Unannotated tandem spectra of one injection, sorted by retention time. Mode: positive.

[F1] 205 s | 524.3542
[86.0973,13]
[110.0731,12]
[116.0722,21]
[120.0825,20]
[129.1037,26]
[136.0772,13]
[169.1363,100]
[185.1684,32]
[197.1314,71]
[198.1327,11]
[213.1639,26]
[215.1431,10]
[310.2173,17]
[312.1982,20]

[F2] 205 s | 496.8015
[84.0819,19]
[86.0978,50]
[110.0728,13]
[120.0821,54]
[129.1040,100]
[136.0776,21]
[142.1243,25]
[152.1088,14]
[166.0888,37]
[187.1472,80]
[197.1315,29]
[200.1422,28]
[215.1426,42]
[310.2190,12]

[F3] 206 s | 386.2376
[70.0666,31]
[98.0612,15]
[116.0721,45]
[120.0828,19]
[129.1043,16]
[146.1193,26]
[168.1044,12]
[197.1335,21]
[211.1482,28]
[213.1275,100]
[241.1241,13]
[257.1546,15]
[271.1708,83]
[272.1742,13]

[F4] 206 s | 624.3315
[86.0984,4]
[129.1047,5]
[132.1041,4]
[217.0869,6]
[219.1386,6]
[245.0824,8]
[540.0178,10]
[622.0427,100]

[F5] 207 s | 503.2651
[70.0666,12]
[86.0976,18]
[110.0732,16]
[116.0729,12]
[120.0830,22]
[129.1041,33]
[136.0778,54]
[164.0763,9]
[213.1273,28]
[215.1439,10]
[229.1596,100]
[230.1616,11]
[241.1237,22]
[249.1659,13]

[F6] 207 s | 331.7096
[86.0977,51]
[110.0251,22]
[112.0882,27]
[113.1088,33]
[120.0822,46]
[141.1044,65]
[155.1203,32]
[166.0890,32]
[175.1220,66]
[200.1432,19]
[253.1705,60]
[288.2084,100]
[305.1661,63]
[322.1939,86]

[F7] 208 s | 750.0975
[169.1365,90]
[185.1683,100]
[197.1319,44]
[200.1068,50]
[201.0904,48]
[213.1631,47]
[218.1172,34]
[226.1229,57]
[310.2177,22]
[354.2205,49]
[425.2600,49]
[524.3278,48]
[621.3818,19]
[706.3747,20]

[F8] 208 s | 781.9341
[86.0980,38]
[129.1044,59]
[136.0769,100]
[181.1008,52]
[229.0977,36]
[239.1536,39]
[240.1391,51]
[268.1705,43]
[276.1405,49]
[277.1232,52]
[292.1344,90]
[381.2570,45]
[420.1974,41]
[781.9333,46]

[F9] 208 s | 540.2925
[101.0724,12]
[110.0728,16]
[120.0824,100]
[129.1039,36]
[136.0779,25]
[166.0891,31]
[219.1529,49]
[228.1390,11]
[231.1175,23]
[247.1479,12]
[276.1391,66]
[277.1251,45]
[278.1272,9]
[294.1502,16]

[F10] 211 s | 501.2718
[86.0975,12]
[120.0819,54]
[129.1033,16]
[132.1034,13]
[136.0771,100]
[197.1314,14]
[199.1108,23]
[227.1057,21]
[242.1535,14]
[276.1612,13]
[287.1547,46]
[304.1807,29]
[404.2463,15]
[432.2425,28]

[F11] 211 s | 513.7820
[110.0725,13]
[120.0816,13]
[136.0773,100]
[155.0835,31]
[156.0789,62]
[183.1522,18]
[217.1365,49]
[235.1475,26]
[245.1315,15]
[252.1383,15]
[337.2290,33]
[365.2244,21]
[366.2203,23]
[423.2420,23]

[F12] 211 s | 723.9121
[70.0659,32]
[84.0456,41]
[86.0972,36]
[101.0720,29]
[129.1036,100]
[173.1307,91]
[198.1278,31]
[201.1252,50]
[214.1216,57]
[215.1063,54]
[226.1217,97]
[354.2193,50]
[425.2572,34]
[515.3574,34]

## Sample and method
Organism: Mus musculus
Mass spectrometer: impact
Method: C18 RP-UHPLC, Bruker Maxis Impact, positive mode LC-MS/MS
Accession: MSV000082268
